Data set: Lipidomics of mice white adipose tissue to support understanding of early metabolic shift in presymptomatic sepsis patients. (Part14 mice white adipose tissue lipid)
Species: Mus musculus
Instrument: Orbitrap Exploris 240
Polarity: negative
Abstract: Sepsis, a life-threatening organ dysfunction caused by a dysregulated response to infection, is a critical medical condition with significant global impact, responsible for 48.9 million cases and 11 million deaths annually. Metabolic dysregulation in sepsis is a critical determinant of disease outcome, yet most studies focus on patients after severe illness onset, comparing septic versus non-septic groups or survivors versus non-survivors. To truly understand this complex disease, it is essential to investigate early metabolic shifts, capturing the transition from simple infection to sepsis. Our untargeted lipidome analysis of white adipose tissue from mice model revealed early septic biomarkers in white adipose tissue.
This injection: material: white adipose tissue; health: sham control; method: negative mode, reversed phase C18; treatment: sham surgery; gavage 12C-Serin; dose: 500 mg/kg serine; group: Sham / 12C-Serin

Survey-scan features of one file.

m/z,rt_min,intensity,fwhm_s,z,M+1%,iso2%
313.078,1.02,8.2e5,4,1,22,11
505.045,1.06,2.5e6,3,1,36,20
513.940,1.06,8.1e5,2,1,28,97
389.076,1.07,1.4e6,3,1,35,20
435.082,1.07,7.9e5,3,1,31,21
503.066,1.08,1.6e7,5,1,37,20
521.991,1.08,1.2e7,5,1,37,52
532.019,1.08,6.7e6,5,1,38,22
511.962,1.08,6.4e6,5,1,39,77
489.014,1.08,2.3e6,4,1,37,22
828.113,1.08,2.1e6,3,-,-,-
829.113,1.08,1.9e6,3,-,-,-
507.939,1.08,1.7e6,4,1,37,50
202.079,1.08,1.6e6,4,1,10,-
515.957,1.08,1.4e6,4,1,29,-
373.045,1.08,1.3e6,3,1,28,15
517.969,1.08,8.7e5,4,1,32,22
831.111,1.08,8.5e5,2,-,-,-
814.060,1.08,7.6e5,3,1,66,75
519.995,1.08,7.5e5,4,1,37,-
497.910,1.10,8.7e5,4,1,40,85
507.975,1.27,2.7e6,4,1,34,50
489.050,1.27,2.6e6,4,1,33,21
518.004,1.27,1.1e6,4,1,41,-
497.946,1.27,1.0e6,4,1,36,83
210.950,1.34,7.0e5,68,-,-,-
521.991,1.35,4.7e6,5,1,37,53
503.066,1.35,4.7e6,5,1,35,22
533.059,1.35,9.1e5,3,1,37,25
551.983,1.35,7.7e5,4,1,52,57
532.019,1.36,2.2e6,5,1,40,22
511.962,1.37,2.0e6,5,1,38,81
297.047,1.37,1.1e6,7,1,20,18
581.958,1.39,1.2e6,3,1,40,55
563.033,1.39,1.0e6,3,1,40,28
573.390,1.43,2.8e6,5,1,32,8
202.079,1.43,1.7e6,5,1,11,-
203.087,1.43,7.1e5,5,-,-,-
577.085,1.44,2.6e7,5,1,43,27
596.009,1.44,1.4e7,5,1,46,59
606.038,1.44,7.3e6,5,1,50,30
976.150,1.44,4.7e6,3,1,81,78
223.028,1.44,3.5e6,3,-,-,-
239.060,1.44,3.0e6,3,-,-,-
589.976,1.44,2.5e6,5,1,36,-
1012.127,1.44,2.0e6,4,1,87,105
373.045,1.44,1.5e6,3,1,27,13
993.202,1.44,1.2e6,3,1,82,71
645.992,1.44,8.5e5,5,1,51,72
594.014,1.44,8.2e5,5,1,47,-
585.981,1.45,9.0e6,5,1,44,84
623.954,1.45,8.3e5,5,1,41,45
621.957,1.45,7.2e5,5,1,36,-
426.103,1.53,1.4e6,3,1,20,64
581.958,1.53,1.1e6,4,1,46,59
563.033,1.53,1.0e6,5,1,40,27
462.080,1.53,8.5e5,3,1,20,86
591.987,1.53,6.9e5,3,1,40,29
473.074,1.82,3.8e6,3,1,31,16
491.998,1.82,2.1e6,3,1,34,48
502.027,1.82,1.5e6,3,1,35,16
481.969,1.82,1.3e6,3,1,34,74
438.059,1.88,1.2e6,5,1,22,89
202.079,2.01,2.1e6,5,1,11,-
203.087,2.01,8.0e5,5,-,-,-
1124.188,2.03,4.3e6,4,1,105,108
1162.163,2.03,3.4e6,3,1,75,54
663.995,2.03,3.1e6,6,1,43,16
1160.164,2.03,2.7e6,4,1,100,-
1141.239,2.03,1.6e6,3,1,101,95
697.973,2.03,1.3e6,5,1,45,52
695.976,2.03,1.0e6,5,1,49,-
668.033,2.03,7.5e5,6,1,49,-
683.006,2.03,7.0e5,5,1,53,59
651.104,2.04,2.4e7,5,1,54,36
670.028,2.04,1.1e7,6,1,53,67
239.060,2.04,9.6e6,4,-,-,-
659.999,2.04,8.6e6,6,1,55,98
223.028,2.04,6.4e6,4,-,-,-
680.057,2.04,5.4e6,6,1,60,40
313.078,2.04,4.4e6,4,1,22,13
581.140,2.04,1.9e6,4,1,46,31
240.058,2.04,1.4e6,4,-,-,-
571.111,2.04,1.1e6,5,1,56,71
241.056,2.04,9.7e5,4,-,-,-
720.011,2.04,8.3e5,6,1,63,74
224.027,2.04,7.8e5,5,-,-,-
454.134,2.08,1.8e6,3,-,-,-
464.163,2.08,7.1e5,3,-,-,-
490.111,2.16,2.4e6,3,1,24,94
494.105,2.16,8.4e5,3,1,20,-
206.973,2.17,2.9e6,19,1,5,2
667.533,2.20,2.1e7,4,1,39,9
666.536,2.20,4.7e6,4,-,-,-
445.238,2.20,4.1e6,6,1,24,4
325.184,2.20,1.5e6,4,1,24,5
311.169,2.20,1.5e6,4,1,19,4
464.163,2.20,1.2e6,8,1,24,-
474.192,2.20,1.0e6,5,1,26,-
421.226,2.20,9.2e5,5,1,27,-
